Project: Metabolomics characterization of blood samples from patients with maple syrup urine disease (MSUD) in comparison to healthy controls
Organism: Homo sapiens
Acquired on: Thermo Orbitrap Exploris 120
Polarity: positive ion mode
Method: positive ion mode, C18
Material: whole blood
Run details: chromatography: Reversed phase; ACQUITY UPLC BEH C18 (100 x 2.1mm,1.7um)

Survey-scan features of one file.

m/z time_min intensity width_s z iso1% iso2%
84.0811 0.01 1.7e8 2 - - -
84.0811 0.05 1.8e8 2 - - -
121.1223 0.08 3.3e7 10 - - -
80.0499 0.10 2.8e7 5 - - -
84.0811 0.13 1.6e8 2 - - -
80.0499 0.14 2.6e7 2 - - -
84.0812 0.15 1.6e8 1 1 7 -
80.0499 0.16 2.8e7 3 - - -
84.0811 0.18 1.6e8 5 - - -
80.0499 0.26 2.6e7 1 - - -
80.0499 0.28 2.6e7 2 - - -
121.1223 0.32 3.5e7 10 - - -
84.0811 0.35 1.3e8 3 1 0 -
80.0499 0.37 2.4e7 2 - - -
84.0812 0.38 1.3e8 2 - - -
94.0454 0.39 1.7e7 2 - - -
82.5375 0.39 4.7e7 3 1 1 -
86.9930 0.39 2.0e7 2 1 13 16
100.0246 0.39 1.8e7 3 1 2 14
128.0192 0.40 1.0e8 3 1 3 15
170.0659 0.40 9.6e7 3 1 2 15
151.0350 0.40 6.9e7 3 1 4 14
110.0088 0.40 4.5e7 2 1 3 14
147.0500 0.40 3.9e7 3 1 3 15
105.0034 0.40 3.4e7 2 1 2 17
189.0968 0.40 2.7e7 3 1 4 14
147.1126 0.41 9.6e7 2 1 7 -
130.0862 0.41 3.7e7 2 1 5 -
90.9770 0.42 3.6e7 3 - - -
146.1650 0.42 3.4e7 2 1 7 -
226.9511 0.42 2.2e7 2 - - -
242.9250 0.42 2.1e7 2 - - -
164.9298 0.43 2.4e7 3 - - -
180.9037 0.44 3.6e7 3 - - -
196.8776 0.44 2.4e7 3 - - -
112.8959 0.45 4.9e7 2 - - -
96.9221 0.45 2.4e7 2 - - -
228.0368 0.45 2.2e7 2 1 5 -
188.1755 0.46 1.3e8 2 1 9 -
244.0107 0.46 1.8e7 2 - - -
206.0549 0.46 1.8e8 4 1 5 1
222.0288 0.46 1.3e8 4 1 5 7
104.1072 0.47 6.2e8 3 1 6 -
90.0553 0.47 7.8e7 2 - - -
296.0653 0.47 5.0e7 4 1 8 7
280.0913 0.47 4.7e7 4 1 9 -
156.0766 0.47 3.8e7 7 1 7 -
184.0731 0.48 2.1e8 9 - - -
148.0602 0.48 8.4e7 2 1 5 -
258.1095 0.48 5.3e7 3 1 9 -
120.0656 0.48 4.8e7 2 1 4 -
130.0498 0.48 2.8e7 2 1 7 -
147.0762 0.48 2.7e7 3 1 5 -
162.1122 0.49 1.4e8 2 1 8 -
176.1027 0.49 1.3e8 2 1 7 -
214.0584 0.49 9.7e7 3 1 6 7
159.0762 0.49 6.4e7 2 1 7 -
198.0846 0.49 6.0e7 3 1 7 -
399.1434 0.49 1.8e7 2 1 16 -
122.0270 0.49 1.7e7 2 - - -
132.0767 0.50 1.1e8 2 1 4 2
116.0707 0.51 4.6e8 2 1 6 -
203.1500 0.51 1.2e8 3 1 9 -
287.2435 0.51 4.8e7 2 1 14 -
70.0656 0.51 3.0e7 2 1 5 -
138.0524 0.51 2.9e7 2 1 6 -
146.1174 0.51 2.3e7 3 1 7 -
204.1228 0.53 9.9e7 4 1 10 -
118.0863 0.53 1.5e8 2 - - -
104.1072 0.54 3.5e8 5 1 0 -
84.0812 0.54 4.5e7 5 - - -
307.0431 0.54 3.1e7 5 1 13 6
105.1106 0.54 2.1e7 3 - - -
175.0014 0.55 6.8e7 7 1 6 8
142.9479 0.56 2.0e7 11 - - -
90.0553 0.56 4.4e7 6 1 3 -
132.0767 0.56 3.5e7 4 - - -
134.0446 0.56 1.6e7 3 1 7 -
106.0501 0.57 1.9e7 4 - - -
118.0863 0.58 2.8e8 4 1 0 -
72.0812 0.58 8.2e7 4 1 5 -
182.0809 0.58 5.8e7 5 1 10 -
159.0275 0.58 4.3e7 6 - - -
133.0607 0.58 2.0e7 6 - - -
137.0456 0.59 2.3e8 4 1 6 -
84.0812 0.59 1.2e8 6 1 6 -
308.0902 0.59 3.0e7 4 1 10 -
98.9844 0.59 1.7e7 14 - - -
119.0896 0.59 1.7e7 5 1 4 -
150.0581 0.60 1.8e8 3 - - -
133.0317 0.60 3.6e7 5 1 6 -
121.1223 0.60 2.5e7 6 - - -
121.1223 0.66 3.3e7 6 - - -
72.0813 0.67 3.6e7 3 - - -
121.1223 0.69 3.3e7 3 - - -
150.0581 0.70 1.1e8 4 - - -
118.0863 0.71 1.6e8 5 - - -
72.0813 0.71 4.6e7 3 - - -
159.0136 0.71 1.7e7 10 1 3 -
348.0694 0.74 1.7e7 3 1 11 -
204.1227 0.75 5.8e7 3 1 11 -
364.0643 0.75 1.6e7 4 1 11 -
150.0581 0.76 2.3e8 6 1 6 4
133.0317 0.76 5.2e7 4 1 5 4
123.0553 0.77 1.2e8 3 - - -
308.0903 0.78 7.6e7 5 1 11 4
80.0499 0.78 1.8e7 14 - - -
123.0553 0.82 1.6e8 4 1 0 -
80.0499 0.82 1.9e7 7 - - -
104.1072 0.83 1.8e7 3 - - -
84.0812 0.84 1.2e8 9 1 6 -
121.1223 0.85 2.2e7 14 - - -
137.0456 0.88 5.9e8 8 1 0 -
159.0275 0.88 5.1e7 10 1 6 -
138.0489 0.88 3.3e7 8 1 4 -
175.0014 0.89 5.9e7 14 1 6 7
84.0811 0.90 1.2e8 4 - - -
86.0968 0.93 9.4e7 8 - - -
80.0499 0.93 1.9e7 5 - - -
84.0812 0.94 1.2e8 3 1 6 -
80.0499 0.97 1.8e7 2 - - -
153.0404 0.98 2.8e7 8 1 5 -
86.0968 0.99 1.4e8 4 - - -
165.0543 1.00 2.2e7 8 - - -
132.1018 1.01 5.9e8 7 - - -
84.0812 1.01 1.1e8 3 - - -
136.0755 1.01 2.8e7 7 - - -
86.0968 1.02 2.3e8 6 - - -
80.0499 1.02 1.8e7 7 - - -
132.1018 1.06 7.7e8 3 1 0 -
86.0968 1.06 2.3e8 2 1 0 -
182.0809 1.06 1.9e8 8 1 10 -
136.0755 1.06 4.8e7 5 1 8 -
165.0543 1.06 3.8e7 5 1 11 -
123.0440 1.06 2.1e7 8 1 6 -
132.1017 1.09 7.8e8 6 1 8 -
86.0968 1.10 2.2e8 5 - - -
84.0812 1.11 1.0e8 2 - - -
80.0499 1.12 1.8e7 7 - - -
132.1018 1.19 7.9e8 5 - - -
86.0968 1.20 1.9e8 5 1 0 -
84.0811 1.21 1.0e8 4 - - -
80.0499 1.23 1.8e7 3 - - -
84.0812 1.27 9.5e7 3 - - -
121.1223 1.30 2.1e7 7 - - -
137.0456 1.34 2.2e8 3 1 5 -
269.0873 1.34 3.5e7 3 1 10 1
291.0691 1.34 2.4e7 3 1 9 -
307.0431 1.35 4.1e7 7 1 10 7
80.0499 1.38 2.0e7 10 - - -
120.0808 1.41 1.9e7 5 - - -
84.0811 1.44 1.0e8 8 - - -
125.1121 1.46 1.8e7 3 - - -
84.0812 1.50 9.9e7 3 - - -
121.1223 1.51 3.5e7 20 1 8 -
120.0808 1.53 4.8e7 7 - - -
80.0499 1.53 1.9e7 7 - - -
125.1121 1.56 8.9e7 3 - - -
120.0808 1.57 7.2e7 2 - - -
80.0499 1.57 1.9e7 2 - - -
84.0811 1.59 1.1e8 3 - - -
166.0860 1.61 3.6e8 3 - - -
80.0499 1.61 2.1e7 4 - - -
125.1121 1.63 2.5e8 6 1 8 -
107.0795 1.63 1.9e7 7 1 8 -
171.1173 1.64 5.0e8 8 1 10 -
124.1059 1.64 3.2e7 8 1 5 2
166.0860 1.66 7.6e8 3 - - -
120.0808 1.66 4.2e8 4 - - -
80.0499 1.67 2.0e7 6 - - -
103.0544 1.68 5.5e7 10 1 9 -
166.0860 1.69 8.2e8 7 1 10 -
120.0808 1.69 4.5e8 7 1 9 -
121.1223 1.70 3.3e7 29 - - -
84.0811 1.74 1.0e8 1 - - -
121.0842 1.77 2.3e7 2 - - -
80.0499 1.79 1.9e7 5 - - -
84.0811 1.82 1.0e8 3 - - -
84.0811 1.85 1.0e8 3 - - -
80.0499 1.86 2.0e7 5 - - -
80.0499 1.93 2.0e7 3 - - -
84.0812 1.95 1.1e8 4 - - -
80.0499 1.97 2.1e7 3 - - -
80.0499 2.02 2.0e7 2 - - -
80.0499 2.07 2.0e7 3 - - -
80.0499 2.10 2.1e7 3 - - -
128.0192 2.11 2.4e7 17 - - -
121.1223 2.14 2.2e7 12 - - -
80.0499 2.20 2.2e7 7 - - -
84.0811 2.21 1.3e8 2 - - -
128.0192 2.21 2.5e7 7 - - -
82.5375 2.22 2.6e7 10 1 1 -
82.5375 2.27 3.3e7 4 - - -
128.0192 2.27 2.4e7 7 - - -
80.0499 2.27 2.3e7 4 - - -
151.0350 2.34 2.1e7 19 - - -
84.0812 2.35 1.4e8 6 - - -
94.0454 2.36 1.8e7 11 - - -
137.0457 2.38 3.2e7 18 - - -
80.0499 2.39 2.1e7 2 - - -
